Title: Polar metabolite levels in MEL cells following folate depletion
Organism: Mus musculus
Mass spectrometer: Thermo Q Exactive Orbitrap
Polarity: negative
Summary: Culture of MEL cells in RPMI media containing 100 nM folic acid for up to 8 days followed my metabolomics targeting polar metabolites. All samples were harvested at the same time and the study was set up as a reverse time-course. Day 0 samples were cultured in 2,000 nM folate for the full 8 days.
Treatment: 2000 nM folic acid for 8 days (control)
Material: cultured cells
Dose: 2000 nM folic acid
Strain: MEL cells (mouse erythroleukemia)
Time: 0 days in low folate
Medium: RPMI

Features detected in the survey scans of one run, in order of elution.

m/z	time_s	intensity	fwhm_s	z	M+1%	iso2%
132.057	6	1.8e5	6	-	-	-
232.925	6	1.3e5	6	-	-	-
206.164	11	2.5e4	40	-	-	-
275.169	20	2.5e4	33	-	-	-
125.900	23	5.9e4	22	-	-	-
125.900	25	5.5e4	21	-	-	-
132.057	33	8.3e4	9	-	-	-
121.052	33	5.2e4	10	-	-	-
175.062	33	2.6e4	31	-	-	-
212.094	33	2.4e4	10	-	-	-
96.978	36	3.7e5	18	-	-	-
122.968	43	3.5e5	18	-	-	-
381.205	45	2.4e4	81	-	-	-
255.247	45	2.3e4	30	-	-	-
96.978	46	3.9e5	9	-	-	-
255.197	48	2.8e4	27	-	-	-
95.980	49	5.5e5	30	-	-	-
125.900	49	6.2e4	15	-	-	-
112.052	51	2.4e4	46	-	-	-
125.901	57	5.6e4	6	-	-	-
204.089	58	2.4e4	13	-	-	-
125.900	64	4.7e4	6	-	-	-
297.172	64	2.9e4	30	-	-	-
102.020	64	2.3e4	21	-	-	-
96.978	65	3.9e5	25	-	-	-
426.861	68	2.3e4	27	-	-	-
125.900	70	6.4e4	13	-	-	-
130.932	71	2.9e5	13	-	-	-
86.000	71	3.1e4	36	-	-	-
291.161	71	2.8e4	43	-	-	-
212.021	71	2.8e4	55	-	-	-
185.112	71	2.5e4	74	-	-	-
186.114	71	2.4e4	31	-	-	-
125.900	74	6.9e4	22	-	-	-
169.992	77	2.6e4	34	-	-	-
132.057	80	9.5e4	7	-	-	-
107.037	80	3.9e4	13	-	-	-
94.956	82	2.7e4	21	-	-	-
232.925	83	1.9e5	10	-	-	-
81.046	85	4.6e4	89	-	-	-
213.012	86	2.8e4	6	-	-	-
308.297	86	2.6e4	41	-	-	-
388.787	94	1.4e5	7	-	-	-
389.278	94	8.0e4	7	-	-	-
175.062	94	6.4e4	6	-	-	-
125.901	94	6.1e4	10	-	-	-
791.494	95	5.1e5	9	1	52	-
719.493	95	4.3e5	11	1	59	-
771.525	95	3.5e5	10	1	56	-
416.763	95	3.1e5	7	2	50	-
817.509	95	2.5e5	9	1	57	-
769.510	95	2.4e5	9	1	46	-
743.492	95	2.1e5	10	1	37	-
843.527	95	1.9e5	7	1	40	-
797.541	95	1.9e5	9	1	67	-
580.366	95	1.2e5	6	-	-	-
845.538	95	1.2e5	6	-	-	-
767.493	95	8.4e4	7	-	-	-
567.359	95	7.6e4	6	-	-	-
91.060	95	7.0e4	6	-	-	-
566.351	95	6.5e4	6	-	-	-
806.505	96	5.8e5	10	1	64	-
782.505	96	5.5e5	11	1	56	-
859.542	96	5.3e5	13	1	59	-
832.519	96	5.1e5	9	-	-	-
758.505	96	5.0e5	11	1	38	-
786.537	96	4.5e5	14	1	45	41
784.520	96	4.5e5	13	1	48	-
449.251	96	4.2e5	10	2	52	-
462.258	96	4.2e5	9	2	52	-
911.571	96	3.9e5	13	1	48	21
810.538	96	3.9e5	13	1	43	-
881.526	96	3.8e5	11	1	79	-
403.755	96	3.0e5	9	2	42	-
423.754	96	2.9e5	9	2	50	-
907.541	96	2.8e5	11	1	50	-
378.747	96	2.5e5	7	-	-	-
379.755	96	2.5e5	11	2	48	-
365.739	96	2.3e5	9	2	44	-
390.747	96	2.2e5	9	2	41	-
415.755	96	2.0e5	9	-	-	-
392.763	96	1.9e5	10	2	54	-
391.755	96	1.7e5	10	2	53	-
402.747	96	1.7e5	9	2	49	-
717.477	96	1.5e5	10	1	54	-
404.763	96	1.4e5	14	-	-	-
448.243	96	1.4e5	7	-	-	-
855.511	96	1.4e5	10	-	-	-
856.517	96	1.2e5	9	-	-	-
780.489	96	1.1e5	9	-	-	-
473.284	96	1.1e5	7	-	-	-
805.492	96	9.6e4	9	-	-	-
804.489	96	8.7e4	9	-	-	-
83.061	96	7.7e4	9	-	-	-
847.548	96	7.6e4	9	-	-	-
871.542	96	7.0e4	10	-	-	-
691.461	96	7.0e4	7	-	-	-
475.266	96	6.4e4	7	-	-	-
732.488	98	5.8e5	13	1	52	-
945.363	98	4.8e5	9	1	61	16
